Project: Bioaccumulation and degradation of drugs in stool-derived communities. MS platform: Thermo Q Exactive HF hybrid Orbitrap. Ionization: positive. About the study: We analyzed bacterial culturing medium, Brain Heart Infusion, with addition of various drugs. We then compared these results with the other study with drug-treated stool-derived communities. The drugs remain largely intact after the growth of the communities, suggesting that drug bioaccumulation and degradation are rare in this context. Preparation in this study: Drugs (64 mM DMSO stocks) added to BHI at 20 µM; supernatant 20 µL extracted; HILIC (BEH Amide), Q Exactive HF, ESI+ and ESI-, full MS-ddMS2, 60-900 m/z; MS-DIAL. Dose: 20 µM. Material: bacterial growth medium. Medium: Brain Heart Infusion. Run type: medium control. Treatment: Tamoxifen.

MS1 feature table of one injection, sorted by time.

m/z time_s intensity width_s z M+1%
144.982 20 2.4e8 1 1 4
214.090 20 1.2e8 1 1 10
287.889 20 3.5e7 2 1 6
113.964 20 3.2e7 2 1 2
103.956 20 2.1e7 1 - -
121.966 20 1.8e7 1 - -
97.969 20 1.7e7 1 1 2
111.092 20 1.7e7 1 1 6
114.092 20 1.5e7 1 1 5
105.954 20 8.8e6 1 - -
123.964 20 7.4e6 1 - -
139.963 20 6.9e6 2 - -
159.969 21 2.5e7 2 1 3
305.899 21 1.2e7 2 1 7
141.959 21 6.6e7 3 1 5
328.915 21 2.3e7 3 1 10
163.133 21 9.5e6 13 1 10
186.981 21 6.5e6 6 1 4
139.988 21 6.2e6 6 1 3
182.985 22 1.2e8 7 1 4
589.397 22 1.3e7 2 1 41
180.990 22 7.5e6 7 1 6
385.245 23 5.1e7 2 1 20
569.406 23 9.5e6 2 1 35
351.235 23 4.8e6 2 1 18
459.240 24 5.6e6 2 1 25
431.209 24 8.0e6 2 1 23
437.194 25 9.5e6 1 - -
199.113 25 9.3e6 2 - -
390.321 25 9.0e6 2 1 26
432.238 25 1.4e8 2 1 27
415.212 25 6.0e7 2 1 26
137.107 25 1.6e7 2 - -
460.269 25 1.1e7 2 - -
362.290 25 9.9e6 2 - -
327.253 25 5.8e6 2 - -
123.092 25 2.0e7 2 1 6
372.232 26 7.8e8 1 1 28
109.076 26 8.0e7 1 1 7
370.217 26 5.0e7 1 1 26
110.020 26 3.2e7 2 - -
141.959 26 2.9e7 3 - -
98.512 26 2.1e7 2 - -
121.068 26 1.9e7 1 1 7
352.095 26 1.7e7 2 1 16
287.889 26 1.3e7 3 1 7
138.995 26 1.2e7 7 - -
461.294 26 1.1e7 2 1 30
102.128 26 1.0e7 4 1 6
93.057 26 8.8e6 1 - -
358.216 26 8.2e6 1 1 25
111.092 26 7.5e6 2 - -
60.045 26 7.3e6 1 - -
84.081 26 6.4e6 1 - -
154.990 26 6.3e6 7 - -
93.059 26 6.3e6 1 - -
211.144 26 1.0e8 2 1 11
197.128 26 4.1e7 7 1 11
328.915 26 2.4e7 3 1 10
345.053 26 8.5e6 3 1 16
305.899 26 6.6e6 2 1 10
265.097 26 6.2e6 2 1 14
167.118 26 6.1e6 3 1 10
180.102 26 5.6e6 2 1 10
245.128 26 6.9e7 2 1 16
105.037 26 8.7e6 2 - -
229.101 27 2.2e7 3 1 10
156.102 27 7.9e6 6 1 8
144.048 27 7.4e6 5 1 7
152.071 27 9.9e6 6 1 8
329.025 27 5.6e6 3 1 12
110.060 28 1.5e7 3 - -
165.102 28 1.3e7 2 1 10
153.102 28 1.3e7 6 1 9
114.092 28 4.9e6 6 1 8
142.086 28 1.2e7 6 1 9
338.080 28 8.3e6 4 1 14
197.001 30 4.9e6 3 1 7
93.037 30 7.6e6 2 - -
241.155 31 1.2e7 3 1 12
98.512 31 6.9e6 6 - -
132.102 31 1.4e7 26 - -
202.144 31 7.1e6 3 1 12
125.071 31 5.3e6 8 - -
139.087 32 3.8e7 5 1 7
195.113 32 1.4e7 3 1 10
93.037 32 1.2e7 2 1 4
227.139 32 9.0e6 4 1 12
309.087 32 5.9e6 2 1 18
100.076 32 3.1e7 1 - -
79.022 32 1.3e7 4 - -
181.097 32 5.4e6 4 1 9
86.060 32 2.1e7 2 - -
430.201 32 1.1e7 3 1 24
114.055 33 7.6e6 2 - -
100.076 33 1.1e8 3 1 5
81.017 33 2.8e7 1 - -
80.025 33 1.1e7 1 - -
261.123 33 9.8e6 2 1 16
361.048 33 5.1e6 2 1 16
